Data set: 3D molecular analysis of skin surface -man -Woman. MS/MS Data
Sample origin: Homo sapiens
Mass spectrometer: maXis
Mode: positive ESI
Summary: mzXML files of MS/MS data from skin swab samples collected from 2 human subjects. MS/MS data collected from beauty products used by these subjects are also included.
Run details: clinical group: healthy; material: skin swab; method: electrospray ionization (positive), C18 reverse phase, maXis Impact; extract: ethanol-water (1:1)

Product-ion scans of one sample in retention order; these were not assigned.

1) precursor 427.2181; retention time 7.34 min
# +++, > 30 %
124.1331 / 142.9355 / 148.0054 / 185.1226 / 197.0483 / 299.2797 / 311.2928 / 311.9796 / 313.2746 / 332.2276 / 335.1326 / 340.9695 / 367.0331 / 393.0890 / 408.1753 / 424.3160 / 425.2111 / 425.3868

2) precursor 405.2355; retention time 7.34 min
# +++, > 30 %
325.2675
# ++, 10–30 %
80.9976 / 119.0829 / 167.0704 / 195.1169 / 227.0597 / 270.2462 / 281.2518 / 297.2379 / 326.2708 / 345.3201 / 354.1004 / 362.1230 / 366.1908 / 384.9355 / 402.3374 / 403.3599 / 403.3921

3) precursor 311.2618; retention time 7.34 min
# +++, > 30 %
107.0408 / 109.1032 / 136.9902 / 147.1157 / 155.1381 / 175.1066 / 181.0694 / 183.1321 / 183.1672 / 193.2087 / 219.2226 / 227.2007 / 239.1718 / 268.1659 / 275.9760 / 294.2838 / 309.1349
# ++, 10–30 %
160.9353

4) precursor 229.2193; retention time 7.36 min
# +++, > 30 %
229.2159
# ++, 10–30 %
99.0830 / 103.0729 / 117.0369 / 117.0929 / 127.1110 / 131.1094 / 159.1373 / 186.9848 / 188.9085 / 191.1721 / 193.1587 / 209.1813 / 227.2033

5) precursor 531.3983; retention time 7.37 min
# +++, > 30 %
121.1069 / 161.0235 / 189.0070 / 191.1749 / 199.0901 / 273.1295 / 283.1672 / 283.9649 / 306.1462 / 330.9839 / 335.2961 / 402.2649 / 507.1826 / 519.8020 / 528.3499 / 528.5604 / 529.2347 / 529.3539

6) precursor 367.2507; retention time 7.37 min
# +++, > 30 %
365.1357
# ++, 10–30 %
205.2081 / 326.1998 / 342.1645 / 353.1641 / 364.4327
# +, ≤ 10 %
144.8214 / 161.8479 / 175.0589 / 243.1060 / 272.9684 / 279.2455 / 309.1404 / 311.3045 / 324.3297 / 362.0808 / 365.2008 / 365.3300

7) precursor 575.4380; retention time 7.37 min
# +++, > 30 %
120.0840 / 139.1158 / 235.1349 / 264.1230 / 267.1609 / 268.9516 / 283.1672 / 293.1782 / 341.2116 / 385.2513 / 421.2501 / 429.2785 / 436.0931 / 462.2438 / 513.4053 / 573.2591 / 573.4052 / 573.4497

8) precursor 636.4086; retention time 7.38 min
# +++, > 30 %
633.9233 / 634.4194 / 636.4012
# ++, 10–30 %
223.1266 / 284.3340 / 337.1064 / 379.2508 / 467.3028 / 489.3144 / 509.2107 / 545.3433 / 575.3721 / 579.3608 / 597.3779 / 615.3204 / 632.9824 / 633.3882 / 633.4404

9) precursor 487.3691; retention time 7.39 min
# +++, > 30 %
84.9495 / 174.0777 / 194.1083 / 260.1499 / 260.1813 / 271.8772 / 277.1767 / 295.1878 / 371.8138 / 377.1760 / 383.2491 / 403.2149 / 404.2707 / 423.1797 / 440.6765 / 448.0650 / 470.3446 / 476.2943

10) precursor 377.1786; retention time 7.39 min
# +++, > 30 %
152.9145 / 187.1069 / 193.8145 / 217.0730 / 245.1051 / 256.1964 / 275.7867 / 282.7750 / 297.9785 / 312.2599 / 336.1525 / 358.2838 / 374.6939 / 375.2027 / 375.2489
# ++, 10–30 %
282.1194

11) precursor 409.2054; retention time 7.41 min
# +++, > 30 %
109.1033 / 239.2364 / 275.2316 / 311.3003 / 323.2903 / 326.2064 / 327.2677 / 342.2411 / 371.1653 / 387.1671 / 391.1563 / 393.3520 / 406.3382 / 407.2053 / 407.2334 / 407.2753 / 407.3378
# ++, 10–30 %
257.9099

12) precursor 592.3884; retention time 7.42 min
# +++, > 30 %
174.1065 / 247.9332 / 289.1869 / 307.1456 / 318.1717 / 319.1487 / 451.1965 / 455.2091 / 458.2930 / 460.2253 / 564.3385 / 565.3271 / 571.3654 / 581.3751 / 588.8359 / 589.8933 / 590.4070 / 590.6533
